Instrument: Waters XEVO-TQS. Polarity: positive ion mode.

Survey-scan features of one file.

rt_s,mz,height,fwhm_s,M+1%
566,758.827,2.1e7,22,-
566,759.531,2.1e7,16,-
566,758.571,2.1e7,19,-
566,759.787,2.1e7,19,-
566,759.147,2.1e7,19,-
566,760.107,2.0e7,19,-
566,758.763,2.0e7,19,-
566,759.275,2.0e7,19,-
566,757.483,1.9e7,19,-
566,759.851,1.9e7,25,-
566,759.723,1.9e7,16,-
566,759.595,1.9e7,16,-
566,759.211,1.9e7,19,-
566,760.043,1.8e7,19,-
566,759.659,1.8e7,19,-
566,759.979,1.8e7,19,-
566,760.171,1.8e7,19,-
566,759.403,1.7e7,19,-
566,760.235,1.7e7,22,-
566,757.419,1.6e7,13,-
566,760.299,1.6e7,19,-
566,760.363,1.3e7,13,-
566,760.491,1.3e7,13,-
566,757.355,1.2e7,13,-
566,760.555,1.2e7,13,-
566,516.746,1.0e7,22,-
566,798.639,9.9e6,376,-
566,487.941,8.3e6,22,-
569,760.427,1.2e7,13,-
573,542.542,1.2e7,16,-
573,542.222,1.1e7,16,-
573,831.922,1.1e7,13,-
573,488.005,7.1e6,28,-
576,832.242,1.2e7,16,-
576,542.414,1.2e7,19,-
576,832.306,1.2e7,16,-
576,831.986,1.2e7,13,-
576,831.730,1.1e7,13,-
576,831.794,1.1e7,13,-
576,542.350,1.1e7,25,-
576,542.286,1.1e7,16,-
576,832.626,1.0e7,13,-
576,542.606,1.0e7,16,-
576,542.478,9.7e6,19,-
576,542.094,9.5e6,19,-
576,542.030,8.7e6,19,-
576,542.670,7.9e6,13,-
579,570.323,2.0e7,35,-
579,571.219,1.1e7,22,-
579,570.963,9.9e6,16,-
582,570.579,2.4e7,32,-
582,570.259,2.2e7,32,-
582,570.515,2.2e7,44,-
582,570.131,2.0e7,35,-
582,570.643,1.9e7,44,-
582,570.195,1.9e7,54,-
582,570.003,1.8e7,70,-
582,570.707,1.5e7,66,-
582,570.835,1.4e7,25,-
582,570.771,1.3e7,44,-
582,570.899,1.2e7,19,-
582,571.539,1.2e7,19,-
582,571.027,1.1e7,25,-
582,571.091,1.0e7,19,-
585,570.387,2.3e7,32,-
585,570.451,2.1e7,44,-
585,569.939,1.4e7,35,-
585,571.411,1.1e7,16,-
585,569.875,1.0e7,16,-
585,606.424,1.0e7,28,-
585,571.283,9.3e6,25,-
588,570.067,1.9e7,44,-
588,571.155,9.6e6,19,-
588,571.667,8.8e6,13,-
592,326.561,7.9e6,13,-
595,752.426,9.5e6,89,-
595,628.379,9.4e6,19,-
598,752.362,1.2e7,497,-
598,446.525,9.7e6,16,-
598,752.490,8.8e6,44,-
598,518.538,8.7e6,19,-
598,584.085,7.5e6,19,-
601,754.666,9.1e6,25,-
601,684.963,8.4e6,47,-
604,606.232,9.9e6,19,-
604,610.137,9.1e6,28,-
604,540.174,8.8e6,28,-
604,562.193,8.7e6,16,-
607,820.273,1.1e7,35,-
607,820.209,1.1e7,25,-
607,820.017,9.4e6,28,-
607,609.689,9.1e6,82,-
607,562.513,9.0e6,35,-
607,459.967,8.9e6,28,-
611,794.094,1.1e7,25,-
611,820.465,1.1e7,32,-
611,820.145,1.1e7,19,-
611,609.881,1.0e7,35,-
611,798.575,9.7e6,54,-
614,794.159,1.4e7,25,-
614,794.543,1.4e7,25,-
614,794.478,1.3e7,32,-
614,794.351,1.3e7,32,-
614,794.286,1.3e7,22,-
614,820.657,1.0e7,32,-
614,793.966,9.7e6,16,-
614,754.730,9.1e6,32,-
617,794.414,1.5e7,32,-
617,820.593,1.3e7,32,-
617,820.529,1.3e7,32,-
617,794.222,1.2e7,25,-
617,711.206,1.2e7,149,-
617,794.799,1.1e7,19,-
617,753.770,1.1e7,215,-
617,518.410,1.1e7,256,-
617,711.142,1.1e7,215,-
617,794.735,1.1e7,16,-
617,820.785,1.1e7,25,-
620,808.112,1.2e7,28,-
620,794.607,1.1e7,25,-
620,794.670,1.1e7,22,-
620,808.368,1.1e7,38,-
620,820.337,1.1e7,25,-
620,610.073,1.1e7,41,-
620,808.688,1.0e7,19,-
623,808.560,1.3e7,38,-
623,820.401,1.3e7,25,-
623,808.304,1.2e7,28,-
623,808.432,1.2e7,35,-
623,808.176,1.1e7,25,-
623,808.496,1.1e7,28,-
623,711.270,1.0e7,82,-
623,460.159,9.4e6,25,-
623,577.620,8.5e6,60,-
623,796.207,8.4e6,35,-
626,797.999,1.1e7,652,-
626,822.065,1.1e7,38,-
626,821.937,1.1e7,25,-
626,808.624,1.1e7,38,-
626,796.335,1.1e7,19,-
626,562.129,1.0e7,146,-
626,822.769,1.0e7,28,-
626,822.001,1.0e7,35,-
626,496.326,9.0e6,16,-
626,797.679,8.7e6,32,-
630,822.257,1.3e7,35,-
630,797.935,1.3e7,120,-
630,798.063,1.3e7,626,-
630,822.577,1.2e7,44,-
630,402.611,1.2e7,221,-
630,797.807,1.1e7,95,-
630,609.625,9.5e6,66,-
630,796.399,9.1e6,32,-
633,822.641,1.3e7,38,-
633,822.385,1.2e7,51,-
633,822.193,1.2e7,51,-
633,754.538,1.1e7,133,-
633,610.137,1.0e7,47,-
633,808.240,1.0e7,35,-
633,610.009,9.9e6,85,-
633,797.743,9.7e6,60,-
633,622.682,9.3e6,139,-
636,797.871,1.1e7,104,-
639,822.321,1.3e7,41,-
639,822.705,1.2e7,28,-
639,822.449,1.2e7,51,-
639,562.642,9.5e6,35,-
639,584.021,9.1e6,85,-
642,822.513,1.4e7,44,-
642,798.511,1.1e7,541,-
642,609.945,9.6e6,57,-
645,822.129,1.2e7,32,-
645,518.474,1.2e7,41,-
645,518.602,9.2e6,63,-
645,609.881,8.0e6,41,-
649,570.643,1.0e7,85,-
649,488.005,9.2e6,22,-
649,609.817,8.9e6,82,-
649,488.133,8.1e6,25,-
652,606.488,1.0e7,120,-
652,606.168,9.5e6,51,-
652,430.201,9.0e6,47,-
652,539.854,7.7e6,47,-
655,518.538,9.9e6,63,-
655,445.757,9.7e6,73,-
655,388.592,8.7e6,28,-
658,562.578,1.0e7,108,-
661,609.753,1.2e7,108,-
661,754.602,8.6e6,35,-
664,473.986,1.0e7,114,-
664,606.232,1.0e7,60,-
664,334.820,8.8e6,73,-
664,583.957,8.2e6,66,-
668,584.725,9.2e6,41,-
668,446.525,8.7e6,22,-
671,528.524,1.1e7,28,-
671,798.575,8.4e6,32,-
671,518.026,8.2e6,25,-
671,628.699,7.7e6,22,-
674,562.513,9.8e6,111,-
